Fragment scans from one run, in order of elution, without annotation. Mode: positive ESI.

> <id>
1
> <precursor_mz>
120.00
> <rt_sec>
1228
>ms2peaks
59.049 100
100.079 88
55.055 50
58.029 42
65.039 33
58.065 32
79.059 27
98.988 25
91.059 24
69.070 23
67.054 22
62.982 22
69.034 18
118.086 17
59.073 17
78.999 17
53.039 16
95.053 15
62.929 15
53.003 14
81.077 14
56.050 13
70.065 11
105.046 11
60.045 10
50.016 9
96.049 9
64.927 9

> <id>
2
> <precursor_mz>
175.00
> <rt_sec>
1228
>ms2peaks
83.093 100
100.116 61
55.055 59
149.023 22
65.039 16
163.039 15
121.029 11
62.929 10
63.023 10
138.993 10
135.044 9
53.039 8
51.023 8
121.040 7
81.077 7
62.982 7
84.096 7
91.059 7
95.053 7
79.059 6
93.074 6
133.028 6
95.090 5
140.991 5
105.046 5
72.044 5
97.068 5
67.054 5

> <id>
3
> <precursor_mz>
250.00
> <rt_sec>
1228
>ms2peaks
149.023 100
65.039 57
62.982 57
91.059 54
57.070 52
128.954 49
55.055 43
81.077 40
227.175 40
79.059 39
95.090 38
164.921 37
69.070 35
67.054 34
95.053 32
115.054 31
71.086 29
114.091 29
53.039 28
59.061 27
83.093 27
109.101 25
96.085 23
93.074 20
121.101 20
105.046 20
107.087 19
128.062 17

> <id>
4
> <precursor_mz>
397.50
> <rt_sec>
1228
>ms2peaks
89.066 100
59.061 97
57.070 92
71.086 86
149.023 75
114.091 74
133.086 73
55.055 63
69.070 61
85.108 49
128.954 49
96.085 36
177.112 36
153.003 34
79.059 32
81.077 31
137.009 30
97.105 30
83.093 30
95.090 29
67.054 28
152.019 26
322.249 25
62.982 24
170.030 23
171.014 21
91.059 21
98.988 19

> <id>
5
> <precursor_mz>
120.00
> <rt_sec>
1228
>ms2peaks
59.049 100
100.079 81
55.055 44
58.029 42
65.039 31
58.065 29
79.059 24
98.988 23
69.070 23
67.054 21
62.982 21
91.059 20
59.073 18
69.034 17
118.086 16
53.039 15
81.077 15
62.929 14
95.053 14
78.999 13
53.003 13
70.065 12
56.050 10
60.045 9
51.023 9
55.018 9
105.046 8
50.015 8

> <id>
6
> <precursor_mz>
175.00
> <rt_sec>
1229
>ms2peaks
83.093 100
100.116 60
55.055 55
149.023 21
65.039 16
138.993 15
163.039 15
62.929 11
121.029 11
63.023 9
135.044 9
53.039 8
51.023 7
91.059 7
84.096 7
95.053 7
79.059 7
121.040 6
140.991 6
81.077 6
62.982 6
133.029 5
64.927 5
97.068 5
67.054 5
72.044 5
53.003 5
105.046 4

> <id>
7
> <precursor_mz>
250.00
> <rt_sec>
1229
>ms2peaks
149.023 100
65.039 60
62.982 57
91.059 54
57.070 52
128.954 49
81.077 46
55.055 43
227.175 42
95.090 39
79.059 38
69.070 37
164.921 34
67.054 34
95.053 33
53.039 31
71.086 30
83.093 30
59.061 29
115.054 29
114.091 27
96.085 27
109.101 26
121.101 23
105.046 23
93.074 23
107.087 22
85.108 18

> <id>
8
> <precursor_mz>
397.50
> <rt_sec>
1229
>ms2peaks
59.061 100
57.070 97
89.066 96
71.086 91
133.086 75
149.023 72
55.055 69
114.091 68
69.070 63
85.108 51
97.105 45
83.093 44
128.954 41
81.077 40
95.090 38
177.112 37
79.059 33
67.054 32
137.009 32
96.085 30
153.003 30
111.117 30
152.019 25
322.249 24
62.982 24
109.101 24
338.342 22
135.117 21

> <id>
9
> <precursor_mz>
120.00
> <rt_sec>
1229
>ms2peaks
59.049 100
100.079 87
55.055 49
58.029 44
65.039 34
58.065 31
79.059 26
98.988 25
91.059 25
69.070 24
67.054 24
62.982 23
59.073 20
69.034 19
53.039 17
78.999 16
95.053 15
81.077 15
118.086 15
53.003 15
62.929 13
56.050 12
70.065 12
60.045 10
105.046 10
51.023 9
50.015 9
96.049 9

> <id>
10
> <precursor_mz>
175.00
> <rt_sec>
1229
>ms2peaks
83.093 100
55.055 57
100.116 55
149.023 20
65.039 15
163.039 13
138.993 13
121.029 11
62.929 11
135.044 9
63.023 8
51.023 7
53.039 7
81.077 7
95.053 7
84.096 7
79.059 7
91.059 7
121.040 6
140.991 6
133.028 6
62.982 6
72.044 5
64.927 5
105.046 5
97.068 4
67.054 4
93.074 4

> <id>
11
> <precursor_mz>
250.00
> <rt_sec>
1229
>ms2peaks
149.023 100
62.982 55
128.954 53
91.059 51
65.039 50
57.070 50
227.175 43
81.077 42
55.055 38
164.921 38
79.059 38
69.070 37
95.090 36
67.054 32
95.054 32
83.093 31
71.086 30
59.061 29
115.054 28
109.101 27
114.091 27
96.085 26
53.039 26
121.101 23
107.087 23
105.046 20
93.074 20
97.105 18

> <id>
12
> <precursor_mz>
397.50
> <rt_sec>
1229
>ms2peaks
57.070 100
59.061 85
55.055 83
89.066 82
71.086 80
69.070 74
114.091 70
133.086 66
83.093 61
97.105 60
149.023 57
85.108 48
81.077 48
95.090 47
111.117 37
137.009 37
79.059 36
128.954 35
67.054 35
338.341 34
153.003 31
109.101 31
177.112 31
135.117 28
152.019 28
96.085 27
149.133 25
303.305 24

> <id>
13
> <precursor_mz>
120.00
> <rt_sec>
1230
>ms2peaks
100.079 100
59.049 88
55.055 47
58.029 46
58.065 37
65.039 33
98.988 29
79.059 27
91.059 27
67.054 24
62.982 22
69.070 22
59.073 20
69.034 20
118.086 18
78.999 18
53.039 17
81.077 17
62.929 17
95.054 17
53.003 14
70.065 14
105.046 12
56.050 11
105.071 10
96.049 10
71.049 10
55.018 10

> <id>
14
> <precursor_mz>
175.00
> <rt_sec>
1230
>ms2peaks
83.093 100
55.055 60
100.116 57
149.023 23
65.039 19
163.039 14
62.929 13
121.028 12
138.993 11
63.023 10
135.044 9
51.023 8
95.053 8
53.039 8
79.059 8
91.059 7
121.040 7
81.077 7
62.982 7
84.096 7
97.068 6
72.044 6
64.927 6
67.054 6
133.028 5
105.046 5
95.090 5
53.003 5

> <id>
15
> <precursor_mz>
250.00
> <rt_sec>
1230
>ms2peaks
149.023 100
62.982 58
65.039 55
91.059 50
128.954 48
57.070 47
55.055 45
81.077 44
227.175 40
95.090 39
164.921 38
79.059 37
69.070 36
71.086 33
95.054 32
83.093 32
67.054 32
53.039 30
115.054 29
114.091 27
109.101 27
59.061 25
96.085 24
107.087 24
121.101 24
93.074 22
105.046 19
97.105 19

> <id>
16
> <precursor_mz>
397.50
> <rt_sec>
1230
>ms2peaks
55.055 100
57.070 98
59.061 85
69.070 82
71.086 73
97.105 67
114.091 66
89.066 66
83.093 63
81.077 53
133.086 52
95.090 46
338.342 46
149.024 46
85.108 46
137.009 43
111.117 43
67.054 40
135.117 35
109.101 33
79.059 32
303.305 31
149.133 30
321.315 29
153.003 29
128.954 28
121.101 27
152.019 25

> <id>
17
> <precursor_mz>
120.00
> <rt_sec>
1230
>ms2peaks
59.049 100
100.079 76
55.055 42
58.029 39
65.039 28
58.065 25
98.988 21
69.070 21
67.054 20
79.059 20
62.982 20
91.059 19
69.034 18
59.073 16
78.999 15
53.039 14
81.077 12
95.054 12
118.086 12
53.003 11
56.050 9
105.046 9
70.065 9
60.045 9
62.929 8
55.018 8
50.016 8
71.049 7

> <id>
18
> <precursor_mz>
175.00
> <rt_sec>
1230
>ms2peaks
83.093 100
55.055 59
100.116 56
149.023 19
65.039 17
163.039 15
121.029 11
138.993 11
135.044 9
63.023 9
53.039 7
81.077 7
95.054 7
79.059 7
51.023 7
62.929 7
121.040 7
91.059 6
62.982 6
84.096 6
72.044 6
97.068 5
133.029 5
67.054 5
93.074 5
140.991 5
123.081 4
53.003 4

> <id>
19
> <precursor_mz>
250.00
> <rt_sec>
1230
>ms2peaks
149.023 100
62.982 54
57.070 53
65.039 49
128.954 49
91.059 49
81.077 43
55.055 42
69.070 41
227.175 39
95.090 38
164.921 37
83.093 34
79.059 33
67.054 32
95.054 31
71.086 29
114.091 28
109.101 27
59.061 26
53.039 25
115.054 25
121.101 24
93.074 23
96.085 23
97.105 21
107.087 21
105.046 20

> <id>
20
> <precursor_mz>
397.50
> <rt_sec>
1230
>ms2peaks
55.055 100
57.070 89
69.070 77
97.105 69
59.061 67
83.093 66
71.086 63
114.091 58
89.066 50
95.090 50
81.077 50
338.342 47
111.117 45
133.086 40
85.108 39
109.101 38
135.117 38
303.305 35
137.009 35
67.054 35
149.023 33
321.315 31
149.133 30
79.059 28
121.101 26
153.003 24
152.019 23
123.117 22

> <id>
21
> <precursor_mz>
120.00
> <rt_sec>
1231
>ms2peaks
59.049 100
100.079 83
55.055 45
58.029 41
65.039 31
58.065 26
98.988 24
79.059 23
69.070 22
91.059 20
62.982 20
67.054 19
69.034 17
59.073 16
78.999 16
81.077 16
53.039 15
95.053 15
53.003 13
56.050 12
118.086 12
62.929 12
105.046 10
70.065 9
105.071 8
71.049 8
51.023 8
96.049 8

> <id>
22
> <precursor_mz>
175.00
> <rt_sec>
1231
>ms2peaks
83.093 100
55.055 60
100.116 56
149.023 21
65.039 17
163.039 14
121.028 12
63.023 10
81.077 8
53.039 8
135.044 8
95.053 7
51.023 7
91.059 7
84.096 7
62.929 7
121.040 7
79.059 7
138.993 6
72.044 6
133.028 6
62.982 6
53.003 5
97.068 5
67.054 5
109.065 5
105.046 5
93.074 5

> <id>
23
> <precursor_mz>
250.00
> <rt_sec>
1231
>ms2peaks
149.023 100
62.982 60
91.059 55
57.070 55
65.039 55
128.954 50
55.055 47
227.175 46
81.077 45
69.070 44
95.090 43
164.921 39
83.093 37
67.054 36
79.059 36
71.086 33
95.054 32
109.101 31
114.091 29
59.061 28
107.087 28
115.054 27
96.085 26
121.101 26
53.039 26
97.105 25
93.074 23
105.046 20

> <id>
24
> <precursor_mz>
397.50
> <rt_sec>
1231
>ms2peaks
55.055 100
57.070 84
69.070 79
83.093 72
97.105 69
59.061 64
71.086 60
338.342 55
114.091 54
81.077 50
95.090 49
111.117 45
89.066 42
85.108 42
135.117 37
67.054 36
137.009 36
109.101 34
321.315 33
303.305 32
133.086 30
149.023 30
121.101 30
79.059 29
149.133 29
153.003 24
123.117 24
111.080 22

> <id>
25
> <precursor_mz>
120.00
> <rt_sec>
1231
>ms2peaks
59.049 100
100.079 91
55.055 45
58.029 42
65.039 33
58.065 30
98.988 24
79.059 23
67.054 23
69.070 23
91.059 23
62.982 20
69.034 17
81.077 16
78.999 16
53.039 16
95.053 15
59.073 15
62.929 14
118.086 14
53.003 14
56.050 11
70.065 11
105.046 10
60.045 9
105.071 9
50.016 9
51.023 8

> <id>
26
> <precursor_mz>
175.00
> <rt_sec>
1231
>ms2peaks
83.093 100
55.055 57
100.116 57
149.023 21
65.039 18
163.039 14
121.029 11
138.993 10
135.044 10
63.023 10
81.077 8
53.039 7
121.040 7
91.059 7
95.053 7
79.059 7
62.982 7
84.096 6
51.023 6
62.929 6
133.028 6
97.068 6
72.044 5
140.991 5
105.046 5
93.074 5
109.065 4
67.054 4

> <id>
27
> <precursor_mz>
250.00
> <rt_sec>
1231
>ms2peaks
149.023 100
62.982 60
57.070 57
65.039 53
91.059 52
128.954 51
81.077 49
69.070 46
55.055 46
227.175 42
83.093 41
95.090 40
79.059 39
164.921 36
71.086 35
67.054 35
95.053 33
114.091 31
53.039 29
59.061 29
109.101 28
115.054 28
121.101 27
107.087 27
96.085 27
93.074 26
97.105 25
105.046 23

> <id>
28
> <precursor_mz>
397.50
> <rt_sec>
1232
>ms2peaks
55.055 100
57.070 78
69.070 74
83.093 67
97.105 65
71.086 57
59.061 56
114.091 49
338.342 48
95.090 47
81.077 46
111.117 43
89.066 35
137.009 34
135.117 34
85.108 34
109.101 33
67.054 31
303.305 30
321.315 29
133.086 27
149.133 26
121.101 25
149.023 25
79.059 22
123.117 21
111.080 21
152.019 21

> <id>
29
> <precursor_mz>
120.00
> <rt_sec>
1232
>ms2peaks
59.049 100
100.079 78
55.055 43
58.029 38
65.039 30
58.065 25
79.059 23
91.059 22
98.988 21
69.070 21
67.054 20
62.982 19
69.034 16
59.073 15
95.054 15
78.999 15
81.077 14
53.039 14
53.003 14
118.086 13
56.050 11
70.065 10
105.046 10
50.016 9
62.929 9
60.045 9
105.071 8
96.049 8

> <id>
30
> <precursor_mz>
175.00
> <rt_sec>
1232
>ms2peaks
83.093 100
55.055 60
100.116 57
149.023 21
65.039 17
163.039 14
121.029 11
63.023 9
135.044 9
138.993 9
81.077 8
79.059 7
51.023 7
53.039 7
95.053 7
91.059 7
84.096 6
62.982 6
121.040 6
72.044 6
62.929 6
133.028 5
97.068 5
53.003 5
109.065 4
67.054 4
105.046 4
123.080 4

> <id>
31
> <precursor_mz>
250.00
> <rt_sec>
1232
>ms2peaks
149.023 100
65.039 57
62.982 56
57.070 55
91.059 54
55.055 52
128.954 50
81.077 50
69.070 49
95.090 45
83.093 43
227.175 43
71.086 39
79.059 37
67.054 37
164.921 36
95.054 34
109.101 33
114.091 30
121.101 28
97.105 28
115.054 27
59.061 26
53.039 26
96.085 26
93.074 24
107.087 23
135.117 22

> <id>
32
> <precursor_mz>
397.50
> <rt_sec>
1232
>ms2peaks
55.055 100
57.070 88
69.070 79
97.105 73
83.093 71
71.086 57
338.342 54
114.091 52
95.090 51
81.077 49
59.061 46
111.117 46
137.009 43
135.117 38
85.108 37
303.305 37
89.066 36
67.054 34
109.101 33
149.133 31
121.101 30
321.315 28
153.003 25
79.059 25
100.079 24
149.023 24
152.019 24
133.086 24

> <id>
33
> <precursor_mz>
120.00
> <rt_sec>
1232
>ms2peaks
59.049 100
100.079 93
55.055 48
58.029 43
65.039 35
58.065 30
98.988 27
79.059 26
67.054 26
62.982 25
69.070 24
91.059 22
59.073 18
69.034 18
78.999 16
81.077 16
95.054 16
53.039 16
62.929 15
118.086 15
53.003 15
70.065 12
105.046 11
56.050 11
96.049 9
50.015 9
114.091 9
55.018 9

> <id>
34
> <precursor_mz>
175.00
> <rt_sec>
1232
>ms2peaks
83.093 100
55.055 61
100.116 58
149.023 19
65.039 18
163.039 14
121.029 11
63.023 10
81.077 9
138.993 8
135.044 8
51.023 8
53.039 8
95.054 7
84.096 7
91.059 7
79.059 6
121.040 6
62.982 6
97.068 6
72.044 6
62.929 5
133.028 5
105.046 5
53.003 5
93.074 4
67.054 4
95.090 4

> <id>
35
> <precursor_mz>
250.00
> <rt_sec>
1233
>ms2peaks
149.023 100
57.070 63
62.982 60
65.039 60
55.055 55
69.070 55
91.059 54
128.954 54
81.077 50
227.175 46
79.059 45
95.090 44
83.093 44
71.086 39
164.921 39
67.054 38
95.054 34
114.091 32
53.039 31
115.054 31
121.101 30
96.085 30
97.105 30
109.101 29
93.074 28
107.087 27
59.061 26
135.117 21

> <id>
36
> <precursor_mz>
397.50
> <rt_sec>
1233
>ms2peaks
55.055 100
57.070 83
97.105 82
69.070 76
83.093 74
71.086 60
338.342 59
95.090 54
114.091 54
81.077 52
59.061 52
111.117 51
137.009 49
135.117 42
303.305 41
109.101 38
89.066 38
85.108 38
321.315 35
67.054 35
121.101 33
149.133 33
153.003 31
152.019 31
79.059 27
123.117 27
149.023 26
133.086 25

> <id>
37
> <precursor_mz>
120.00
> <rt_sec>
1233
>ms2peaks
59.049 100
100.079 76
55.055 38
58.029 34
65.039 28
58.065 23
69.070 22
67.054 21
79.059 21
91.059 20
98.988 20
62.982 19
69.034 16
59.073 14
95.053 13
81.077 13
118.086 13
78.999 12
53.039 12
53.003 11
70.065 10
60.045 9
56.050 9
62.929 9
105.046 8
105.071 8
50.015 7
71.049 7

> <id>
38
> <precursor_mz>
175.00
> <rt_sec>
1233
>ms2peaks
83.093 100
55.055 61
100.116 57
149.023 20
65.039 17
163.039 14
121.029 11
63.023 9
135.044 8
81.077 8
53.039 8
138.993 8
79.059 7
95.054 7
121.040 7
91.059 7
51.023 7
62.929 7
84.096 7
133.028 6
62.982 6
97.068 5
67.054 5
95.090 5
72.044 5
105.046 5
123.081 5
53.003 4

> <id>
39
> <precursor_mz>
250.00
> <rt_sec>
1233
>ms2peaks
149.023 100
57.070 58
62.982 56
65.039 54
55.055 52
91.059 48
128.954 48
81.077 45
69.070 43
95.090 43
227.175 42
83.093 41
79.059 40
67.054 35
164.921 33
71.086 32
95.053 32
114.091 30
109.101 29
53.039 27
59.061 27
97.105 26
121.101 26
115.054 26
107.087 25
96.085 24
93.074 23
135.117 21

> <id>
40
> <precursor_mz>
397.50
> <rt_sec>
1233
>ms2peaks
55.055 100
57.070 91
97.105 78
69.070 77
83.093 75
71.086 60
137.009 56
338.341 55
81.077 54
95.090 53
59.061 53
111.117 52
114.091 50
135.117 40
89.066 40
85.108 38
109.101 36
153.003 36
303.305 35
67.054 35
152.019 33
149.133 32
118.998 30
321.315 30
121.101 29
133.086 27
123.117 25
149.023 25

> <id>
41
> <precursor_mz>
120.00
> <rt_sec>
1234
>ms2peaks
59.049 100
100.079 74
55.055 42
58.029 36
65.039 29
58.065 24
98.988 22
69.070 21
79.059 20
91.059 20
62.982 20
67.054 20
59.073 15
69.034 15
53.039 14
78.999 14
53.003 13
81.077 13
95.054 12
118.086 11
56.050 10
70.065 9
60.045 9
105.046 9
50.016 8
55.018 8
71.049 8
51.023 8

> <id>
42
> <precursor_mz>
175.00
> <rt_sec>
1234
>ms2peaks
83.093 100
55.055 57
100.116 57
149.023 20
65.039 15
163.039 13
138.993 11
121.029 10
62.929 10
63.023 8
135.044 8
53.039 8
81.077 8
91.059 7
84.096 7
140.991 7
51.023 7
121.040 6
95.054 6
79.059 6
133.029 5
62.982 5
72.044 5
97.068 5
67.054 5
64.927 5
53.003 4
105.046 4

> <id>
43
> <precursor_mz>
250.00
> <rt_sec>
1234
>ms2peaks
149.023 100
57.070 57
62.982 57
65.039 55
128.954 52
91.059 51
55.055 49
81.077 48
69.070 46
227.175 45
95.090 42
83.093 42
79.059 37
164.921 36
67.054 35
95.053 34
114.091 31
71.086 31
115.054 30
97.105 29
109.101 27
53.039 26
96.085 26
59.061 25
121.101 25
107.087 23
93.074 23
105.046 21

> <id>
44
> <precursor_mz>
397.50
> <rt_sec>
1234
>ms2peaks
55.055 100
57.070 85
69.070 81
97.105 74
83.093 73
137.009 69
71.086 63
81.077 53
59.061 52
114.091 51
95.090 51
338.342 50
111.117 46
153.003 42
152.019 42
135.117 40
109.101 39
85.108 38
89.066 38
67.054 36
118.998 34
303.305 34
321.315 32
133.086 31
149.133 30
121.101 28
75.028 27
123.117 25

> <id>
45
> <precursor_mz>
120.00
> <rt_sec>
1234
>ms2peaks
59.049 100
100.079 90
58.029 45
55.055 45
65.039 30
58.065 25
79.059 23
69.070 22
98.988 21
67.054 21
62.982 21
91.059 19
69.034 19
59.073 15
78.999 15
53.039 14
81.077 14
53.003 13
95.054 13
118.086 12
70.065 11
56.050 11
105.046 10
62.929 9
60.045 9
51.023 9
71.049 8
114.091 8

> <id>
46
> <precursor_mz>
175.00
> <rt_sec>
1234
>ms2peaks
83.093 100
100.116 58
55.055 56
149.023 20
65.039 17
163.039 14
121.028 12
62.929 10
63.023 10
135.044 9
138.993 9
81.077 7
95.053 7
79.059 7
53.039 7
121.040 7
84.096 6
62.982 6
91.059 6
51.023 6
72.044 6
133.028 5
105.046 5
97.068 5
53.003 5
95.090 5
64.927 5
93.074 5

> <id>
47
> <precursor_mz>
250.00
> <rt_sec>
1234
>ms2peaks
149.023 100
62.982 56
57.070 55
91.059 53
65.039 52
55.055 50
69.070 48
81.077 47
128.953 47
227.175 44
95.090 43
83.093 40
79.059 38
164.921 33
95.053 33
71.086 33
67.054 33
115.054 30
109.101 29
114.091 28
96.085 26
97.105 26
121.101 25
59.061 25
53.039 25
93.074 24
107.087 23
105.046 20

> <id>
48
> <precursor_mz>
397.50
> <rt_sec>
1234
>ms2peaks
55.055 100
57.070 87
137.009 86
97.105 75
69.070 74
83.093 71
71.086 57
114.091 55
153.003 55
59.061 54
152.019 54
338.342 53
81.077 50
95.090 48
111.117 45
89.066 44
118.998 44
135.117 36
303.305 36
85.108 36
67.054 35
109.101 33
75.028 32
133.086 32
149.133 31
121.101 31
321.315 29
149.023 28

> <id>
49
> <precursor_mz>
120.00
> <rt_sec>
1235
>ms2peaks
59.049 100
100.079 84
55.055 53
58.029 44
58.065 37
65.039 35
79.059 28
98.988 28
91.059 27
67.054 24
62.982 24
69.070 23
62.929 22
59.073 19
69.034 19
78.999 18
53.039 17
81.077 17
95.053 15
118.086 15
53.003 14
56.050 14
64.927 13
70.065 12
105.046 11
60.045 11
105.071 9
96.049 9

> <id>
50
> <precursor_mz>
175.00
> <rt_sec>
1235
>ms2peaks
83.093 100
100.116 59
55.055 57
149.023 22
65.039 19
163.039 15
121.029 12
63.023 10
81.077 9
62.929 8
91.059 8
135.044 8
53.039 8
138.993 8
95.054 8
51.023 7
84.096 7
79.059 7
121.040 7
97.068 6
62.982 6
72.044 6
67.054 6
133.028 5
105.046 5
93.074 5
69.070 4
53.003 4

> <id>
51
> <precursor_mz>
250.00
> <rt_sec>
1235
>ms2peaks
149.023 100
65.039 56
62.982 53
57.070 52
91.059 51
55.055 48
227.175 46
128.954 46
81.077 46
69.070 43
95.090 41
79.059 38
83.093 35
164.921 35
67.054 34
95.054 33
71.086 31
115.054 29
53.039 28
114.091 27
109.101 26
96.085 25
59.061 25
97.105 24
93.074 23
107.087 23
121.101 23
105.046 20

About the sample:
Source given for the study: Air samples (PM2.5)
MS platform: Q Exactive HF-X
Study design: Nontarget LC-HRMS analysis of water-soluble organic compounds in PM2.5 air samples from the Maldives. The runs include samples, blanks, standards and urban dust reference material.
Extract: water (water-soluble organic compounds)
Material: PM2.5 air particulate
Title: MCOH LC-Orbitrap HRMS ESI+ WSOC Dataset
Repository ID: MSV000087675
